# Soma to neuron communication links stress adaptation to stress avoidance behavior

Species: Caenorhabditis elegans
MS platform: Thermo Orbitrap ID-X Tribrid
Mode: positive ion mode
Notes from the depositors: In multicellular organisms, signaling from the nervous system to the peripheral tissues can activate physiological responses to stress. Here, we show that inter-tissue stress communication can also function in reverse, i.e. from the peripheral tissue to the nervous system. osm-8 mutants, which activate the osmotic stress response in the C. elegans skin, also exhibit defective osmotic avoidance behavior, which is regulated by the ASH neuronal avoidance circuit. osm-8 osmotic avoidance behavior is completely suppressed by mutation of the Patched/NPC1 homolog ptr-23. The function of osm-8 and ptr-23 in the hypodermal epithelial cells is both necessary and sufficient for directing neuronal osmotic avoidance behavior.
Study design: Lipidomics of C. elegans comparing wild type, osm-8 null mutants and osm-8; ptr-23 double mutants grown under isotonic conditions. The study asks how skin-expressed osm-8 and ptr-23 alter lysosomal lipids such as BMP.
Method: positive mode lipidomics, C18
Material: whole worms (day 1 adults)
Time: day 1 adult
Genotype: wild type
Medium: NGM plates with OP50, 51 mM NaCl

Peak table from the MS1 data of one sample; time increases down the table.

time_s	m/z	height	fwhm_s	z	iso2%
1011	1462.1575	4.2e5	9	-	-
1011	874.7000	3.6e5	9	1	-
1011	875.7322	2.6e5	8	1	-
1011	848.6851	2.3e5	9	-	-
1012	839.6604	9.5e5	11	1	-
1012	716.5823	3.3e5	15	1	-
1014	854.6641	6.9e5	11	1	-
1014	798.6009	5.2e5	8	1	-
1015	674.5718	1.8e6	6	1	-
1015	702.6031	4.0e5	6	-	-
1015	856.6814	2.4e5	15	-	-
1017	745.6215	7.2e5	8	1	-
1017	678.5667	6.8e5	9	1	-
1017	748.5852	5.4e5	6	1	-
1017	678.6034	4.6e5	6	-	-
1017	655.5274	4.4e5	8	-	-
1017	706.5981	3.2e5	6	-	-
1017	877.7449	2.9e5	9	-	-
1017	884.6736	2.4e5	8	1	-
1017	784.6218	2.3e5	6	-	-
1018	796.6237	3.5e5	6	-	-
1020	624.5927	1.2e6	8	1	-
1020	824.6164	8.9e5	8	1	20
1020	606.5820	5.0e5	8	-	-
1020	866.6633	4.4e5	6	1	-
1020	320.2068	2.8e5	155	-	-
1021	643.5272	1.2e6	8	1	-
1021	666.6033	1.1e6	9	1	-
1021	1131.9714	1.0e6	6	1	31
1021	1155.0473	7.4e5	6	1	-
1021	598.5405	6.8e5	6	-	-
1021	577.4803	5.6e5	6	-	-
1021	339.2891	5.4e5	8	1	-
1021	523.5449	5.1e5	5	-	-
1021	505.5344	5.0e5	6	-	-
1021	780.5877	4.4e5	8	1	-
1021	336.2017	3.1e5	126	-	-
1021	621.5451	2.7e5	6	-	-
1021	659.4837	2.2e5	6	-	-
1023	612.5561	2.3e6	8	1	5
1023	746.6082	9.2e5	6	-	-
1023	788.6537	8.4e5	9	1	-
1023	742.5980	7.6e5	6	1	-
1023	775.6320	6.6e5	8	1	-
1023	617.5115	5.1e5	9	1	-
1023	582.5820	4.8e5	6	1	-
1023	450.4306	4.0e5	6	-	-
1023	754.5977	2.2e5	6	-	-
1023	568.6028	1.8e5	6	-	-
1024	756.6132	7.5e5	6	1	-
1024	640.5517	3.7e5	12	1	-
1024	800.6170	3.3e5	9	1	-
1026	626.5143	5.0e5	8	-	-
1026	656.6189	4.6e5	6	-	-
1026	668.5831	1.9e5	8	-	-
1027	662.5719	1.8e6	6	1	-
1027	612.5922	3.2e5	6	-	-
1027	367.3359	3.1e5	6	-	-
1027	603.5339	3.1e5	14	1	-
1027	770.6062	3.0e5	9	1	-
1027	577.5190	2.3e5	9	1	-
1029	828.6499	4.5e5	8	1	-
1029	796.5827	3.6e5	8	1	-
1029	650.6084	3.0e5	8	-	-
1029	836.6581	2.4e5	5	-	-
1029	857.6839	2.0e5	15	-	-
1029	886.6900	2.0e5	9	-	-
1031	652.5506	5.6e5	11	1	89
1031	644.5612	5.2e5	6	-	-
1031	1488.1731	4.7e5	6	1	51
1031	639.6402	3.0e5	6	-	-
1032	576.5715	2.3e6	6	1	-
1032	842.6630	2.3e6	9	1	14
1032	789.6842	1.5e6	9	1	17
1032	812.6164	7.5e5	8	1	-
1032	627.6129	6.6e5	8	-	-
1032	652.6357	6.2e5	6	1	-
1032	1218.1677	6.2e5	6	-	-
1032	766.5718	5.9e5	9	1	-
1032	616.5642	5.5e5	6	1	-
1032	624.5582	4.7e5	9	1	-
1032	681.6866	4.3e5	8	1	-
1032	1398.1862	2.9e5	6	1	-
1032	1438.2622	2.9e5	6	-	-
1034	682.6454	2.1e6	6	1	11
1034	711.6972	1.6e6	9	1	12
1034	1368.1759	1.4e6	8	1	41
1034	804.6476	1.3e6	9	1	16
1034	1270.1601	8.8e5	8	1	43
1034	725.7129	8.0e5	6	1	-
1034	686.5928	7.2e5	14	1	-
1034	664.5876	6.4e5	11	1	-
1034	783.6821	4.3e5	6	-	-
1034	714.6242	3.8e5	12	1	-
1034	681.6501	2.6e5	6	-	-
1034	697.6825	2.3e5	6	-	-
1034	695.6656	2.3e5	8	-	-
1034	683.6662	2.0e5	6	-	-
1034	741.7076	1.8e5	6	-	-
1035	770.6868	1.6e6	8	1	16
1035	676.5873	9.9e5	8	1	-
1035	651.5558	4.0e5	8	-	-
1035	691.5488	1.8e5	11	-	-
1037	819.6952	7.0e5	8	1	-
1037	788.6531	5.8e5	8	-	-
1037	669.5666	3.3e5	8	1	-
1037	856.6806	2.7e5	14	-	-
1037	704.6191	2.0e5	6	-	-
1037	404.2279	2.0e5	245	-	-
1038	698.6656	8.0e5	5	1	-
1038	694.5981	3.1e5	6	-	-
1038	824.6168	3.0e5	6	-	-
1038	768.6134	2.9e5	12	-	-
1040	666.5669	5.7e5	8	1	-
1040	823.6662	5.6e5	6	1	-
1040	553.5921	3.2e5	6	-	-
1040	678.5999	3.2e5	5	-	-
1040	700.6821	2.6e5	6	-	-
1041	784.7390	1.9e6	6	1	-
1041	638.5719	1.8e6	8	1	-
1041	719.6161	1.8e6	6	1	-
1041	794.6080	1.2e6	8	1	20
1041	753.6712	1.2e6	6	1	-
1041	782.7231	7.4e5	6	1	-
1041	834.7112	7.1e5	12	1	-
1041	1411.2859	7.0e5	5	1	44
1041	525.5606	6.3e5	6	1	-
1041	798.7544	5.3e5	6	1	-
1041	717.6008	4.8e5	6	-	-
1041	572.5249	3.6e5	6	-	-
1041	650.6083	3.0e5	6	-	-
1041	770.7229	3.0e5	6	1	-
1041	756.7079	3.0e5	5	-	-
1041	760.6213	2.4e5	6	-	-
1041	738.6610	2.0e5	6	-	-
1043	796.6653	1.8e6	8	1	-
1043	836.6581	9.6e5	8	1	20
1043	770.6057	6.7e5	6	1	-
1043	818.6290	4.4e5	6	-	-
1043	693.5859	2.4e5	6	-	-
1043	1443.2314	2.0e5	8	-	-
1044	770.6290	1.9e6	6	1	-
1044	626.5720	1.7e6	9	1	10
1044	859.7344	9.8e5	8	1	-
1044	783.6246	6.7e5	6	-	-
1044	716.5825	4.1e5	6	-	-
1044	747.5532	3.8e5	6	-	-
1044	892.6786	3.0e5	9	1	-
1044	1493.2068	2.7e5	6	-	-
1046	830.6634	2.1e6	9	1	14
1046	539.5399	1.2e6	8	-	-
1046	646.5770	8.5e5	6	-	-
1046	804.6477	6.4e5	9	1	-
1046	629.5511	4.6e5	6	-	-
1046	594.5821	3.2e5	8	-	-
1046	732.6135	3.0e5	14	1	-
1046	631.5274	2.8e5	8	-	-
1046	628.5513	2.6e5	8	-	-
1046	654.6036	2.5e5	6	-	-
1047	704.5824	7.7e5	12	1	-
1047	853.6762	4.0e5	9	1	-
1049	413.2662	6.2e5	61	1	-
1049	654.5670	5.1e5	8	1	-
1049	868.6798	4.4e5	9	1	-
1049	822.5984	2.8e5	6	-	-
1049	507.5500	2.3e5	9	-	-
1049	449.3376	2.0e5	30	-	-
1049	682.5983	1.8e5	9	1	-
1050	638.5721	2.2e6	8	1	8
1050	666.5670	8.6e5	12	-	-
1050	762.6009	7.4e5	8	1	-
1050	643.5275	5.9e5	9	1	-
1050	688.5872	5.7e5	6	-	-
1050	666.6040	2.9e5	11	1	-
1050	582.5820	1.7e5	8	-	-
1052	846.7025	2.0e6	8	1	-
1052	694.5987	3.6e5	12	-	-
1052	759.6360	2.6e5	11	1	-
1053	772.6213	9.9e5	8	1	15
1053	769.5872	7.1e5	8	1	-
1053	686.5929	5.0e5	8	-	-
1053	669.5664	2.4e5	5	-	-
1053	856.6787	2.3e5	18	1	-
1055	620.5977	1.2e6	8	1	-
1055	660.5905	4.5e5	8	-	-
1055	667.5705	3.4e5	12	-	-
1055	603.5346	2.9e5	6	-	-
1056	718.5981	9.1e5	11	1	-
1056	832.2406	7.7e5	6	1	61
1056	652.5876	7.6e5	11	1	-
1056	914.7656	7.0e5	5	-	-
1056	886.7333	6.9e5	5	-	-
1056	730.5980	6.5e5	6	1	72
1056	768.5878	5.9e5	9	-	-
1056	758.6285	3.1e5	20	-	-
1056	747.6318	2.4e5	8	-	-
1056	891.6894	2.2e5	6	-	-
1056	695.6019	2.1e5	12	-	-
1058	664.5877	5.9e5	8	1	-
1059	800.6605	3.9e5	6	-	-
1059	850.6322	2.9e5	6	-	-
1059	692.6171	2.6e5	6	1	-
1059	618.5797	2.3e5	6	-	-
1061	670.6346	2.3e6	6	-	-
1061	815.7000	1.9e6	8	1	16
1061	680.5824	1.5e6	8	1	-
1061	769.6663	1.0e6	6	-	-
1061	798.7183	8.7e5	6	1	-
1061	708.6138	6.3e5	8	1	-
1061	733.5948	6.1e5	6	1	-
1061	784.6237	5.0e5	8	1	-
1061	798.6820	4.0e5	6	1	-
1061	872.7320	2.1e5	5	-	-
1061	685.5375	1.9e5	9	-	-
1063	626.6083	1.3e6	6	1	-
1063	810.5986	3.2e5	8	1	-
1063	780.5880	3.0e5	6	1	-
1063	850.6736	2.8e5	6	-	-
1064	826.6320	7.3e5	6	1	-
1064	794.6293	2.0e5	9	1	-
1066	692.5824	4.4e5	18	-	-
1066	746.6288	4.1e5	15	-	-
1067	666.6507	2.3e6	8	1	-
1067	803.6998	1.8e6	9	1	15
1067	1246.1987	1.6e6	6	1	-
1067	1216.1877	1.5e6	6	1	-
1067	653.6554	1.4e6	8	1	10
1067	709.7181	9.4e5	6	1	-
1067	725.7130	8.5e5	8	1	-
1067	1268.1808	4.6e5	6	1	-
1067	730.5977	4.5e5	11	1	-
1067	739.7285	3.6e5	8	1	-
1067	1278.2179	3.5e5	6	-	-
1067	681.6866	3.1e5	6	-	-
1067	1052.7634	2.9e5	6	1	-
1069	660.5900	1.6e6	8	1	-
1069	683.6659	1.1e6	8	1	-
1069	642.5668	7.2e5	6	1	-
1069	696.6617	4.9e5	8	-	-
1069	670.5974	3.9e5	8	1	-
1070	680.6186	8.1e5	8	1	-
1070	657.5427	6.6e5	9	1	-
1070	418.2436	2.3e5	189	-	-
1072	886.6915	1.3e6	6	1	18
1072	654.5668	1.2e6	9	1	-
1072	886.7337	7.6e5	6	1	-
1072	914.7654	5.3e5	6	-	-
1072	928.7381	5.0e5	6	-	-
1072	682.5991	4.5e5	8	1	-
1072	586.5406	4.4e5	6	-	-
1072	626.5719	4.3e5	8	1	-
1072	714.6604	3.0e5	6	-	-
1072	462.2697	1.9e5	178	-	-
1073	692.6161	1.0e6	6	1	-
1073	796.6236	8.9e5	6	1	-
1073	715.6922	8.0e5	6	1	-
1073	728.6400	5.3e5	6	1	-
1073	756.6712	4.0e5	8	1	-
1073	654.6398	3.8e5	6	-	-
1073	844.6453	1.9e5	8	-	-
1075	680.5823	1.9e6	12	1	-
1075	640.6243	1.4e6	6	1	-
1075	611.5720	1.3e6	6	1	-
1075	744.6135	1.1e6	9	1	-
1075	575.5010	1.0e6	6	1	-
1075	708.6142	8.5e5	11	1	-
1075	850.6737	5.1e5	8	-	-
1075	772.6449	4.7e5	9	1	-
1075	810.6812	4.0e5	6	1	-
1075	596.5612	3.9e5	6	-	-
1075	873.7513	3.2e5	6	-	-
1075	617.5500	2.9e5	8	-	-
1076	782.6033	1.8e5	8	-	-
1078	436.3421	1.9e6	152	1	5
1078	756.6138	4.3e5	9	-	-
1078	358.2225	2.0e5	84	-	-
1078	734.6058	1.8e5	6	-	-
1079	844.6788	1.6e6	9	1	16
1079	362.2174	7.6e5	228	1	-
1079	818.6634	6.2e5	9	1	-
1079	346.2224	5.8e5	134	1	-
1079	867.6919	5.7e5	9	1	19
1079	814.6323	5.1e5	8	1	-
1079	406.2435	4.7e5	173	-	-
1079	678.6032	4.6e5	6	-	-
1079	420.2592	4.3e5	173	-	-
1079	376.2330	4.2e5	155	-	-
1079	390.2487	4.2e5	176	-	-
1079	352.2330	3.7e5	96	-	-
1079	392.2644	3.5e5	166	-	-
1079	306.1911	3.5e5	129	-	-
1079	593.5980	3.3e5	6	-	-
1079	348.2381	3.1e5	91	-	-
1079	302.1962	2.8e5	158	-	-
1079	332.2068	2.7e5	175	-	-
1079	446.2748	2.6e5	164	-	-
1079	402.2486	2.3e5	190	-	-
1079	344.2068	2.2e5	145	-	-
1079	378.2486	2.2e5	166	-	-
1079	300.1806	2.0e5	88	-	-
1079	294.1911	1.7e5	27	-	-
1081	860.7181	2.0e6	6	1	-
1081	364.2330	5.5e5	172	-	-
1081	408.2592	4.9e5	131	-	-
1081	350.2174	4.4e5	131	-	-
1081	380.2279	3.7e5	173	-	-
1081	334.2225	3.3e5	151	-	-
1081	776.6168	2.5e5	8	-	-
1081	882.6981	2.4e5	6	-	-
1081	290.1962	2.1e5	61	-	-
1082	636.5931	3.2e5	6	-	-
1082	619.5662	2.8e5	6	-	-
1084	786.6394	3.8e5	6	1	-
1085	734.6295	1.4e6	8	1	-
1085	877.7365	8.4e5	9	1	17
1085	711.5534	3.7e5	8	-	-
1087	674.6057	1.7e6	6	1	-
1087	622.6135	1.1e6	6	1	-
1087	697.6818	7.8e5	6	-	-
1087	666.6033	6.0e5	9	1	-
1087	744.6127	5.3e5	9	1	-
1088	756.6134	2.0e6	6	1	-
1088	828.6501	7.1e5	8	1	-
1088	568.5664	4.0e5	6	1	-
1090	749.5476	1.2e6	6	1	-
1090	727.5660	1.1e6	6	1	-
1090	785.6191	7.4e5	6	1	-
1090	645.5430	5.5e5	6	1	-
1090	770.6083	4.7e5	6	-	-
1090	668.6192	3.7e5	8	1	-
1090	814.6711	2.7e5	6	1	-
1090	856.6806	2.6e5	6	-	-
1090	648.5926	2.1e5	6	-	-
1091	684.6499	2.0e6	6	-	-
1091	842.7078	9.8e5	6	-	-
1091	770.6867	9.6e5	6	1	-
1091	632.5952	8.5e5	6	-	-
1091	697.7179	6.9e5	8	1	-
1091	824.6138	3.9e5	6	1	-
1091	711.7339	3.1e5	6	1	-
1091	678.6395	3.0e5	6	-	-
1093	696.6141	2.3e6	8	1	-
1093	694.5979	2.1e6	8	1	-
1093	600.5562	1.8e6	6	1	-
1093	680.5820	8.8e5	6	1	-
1093	738.6606	7.3e5	6	1	-
1093	628.5876	5.5e5	6	-	-
1093	673.5377	5.4e5	6	-	-
1093	640.6235	4.4e5	8	1	-
1093	752.6763	2.7e5	6	-	-
1093	614.5720	2.7e5	5	-	-
1093	709.6095	2.1e5	8	-	-
1093	605.5492	1.8e5	6	-	-
1094	647.4945	7.2e5	8	-	-
1094	448.2904	5.1e5	190	1	-
1094	404.2642	4.8e5	187	1	-
1094	360.2381	3.1e5	193	-	-
1094	434.2748	2.9e5	146	-	-
1094	478.3010	2.5e5	192	-	-
1094	564.3743	1.8e5	9	-	-
1094	330.2275	1.8e5	110	-	-
1094	792.6712	1.8e5	12	-	-
1096	723.7336	8.7e5	5	-	-
1096	770.6288	3.2e5	8	1	-
1096	464.2853	3.1e5	173	-	-
1096	832.6793	2.9e5	8	-	-
1096	476.2853	2.3e5	201	-	-
1096	715.6276	2.2e5	14	-	-
1096	438.2697	2.2e5	202	-	-
1096	466.3010	2.1e5	144	-	-
1096	522.3273	2.1e5	199	-	-
1096	374.2174	2.0e5	231	-	-
1096	322.1861	2.0e5	143	-	-
1096	424.2541	1.8e5	170	-	-
1096	548.3429	1.8e5	12	-	-
1098	710.6768	2.1e6	6	1	-
1098	753.7440	1.8e6	6	1	16
1098	859.7259	1.7e6	9	1	25
1098	604.6026	1.7e6	6	1	-
1098	709.7178	1.4e6	6	1	-
1098	680.6660	7.7e5	6	-	-
1098	725.7130	6.9e5	6	-	-
1098	318.1911	6.8e5	230	-	-
1098	817.7154	6.2e5	9	1	-
1098	667.6707	5.4e5	6	-	-
1098	1326.2228	5.2e5	6	1	48
1098	644.5950	3.9e5	6	-	-
1098	656.5828	3.9e5	8	-	-
1098	422.2748	3.0e5	123	-	-
1098	316.2118	2.5e5	187	-	-
1098	724.7005	2.0e5	6	-	-
1098	540.5350	1.8e5	38	-	-
1098	492.2803	1.8e5	219	-	-
1099	725.6653	2.2e6	6	1	12
1099	770.7234	2.0e6	11	1	17
1099	742.6927	1.2e6	11	1	-
1099	732.6133	8.7e5	12	1	-
1099	809.4837	6.8e5	8	1	-
1099	812.7704	6.2e5	9	1	-
1099	783.7186	5.7e5	8	1	-
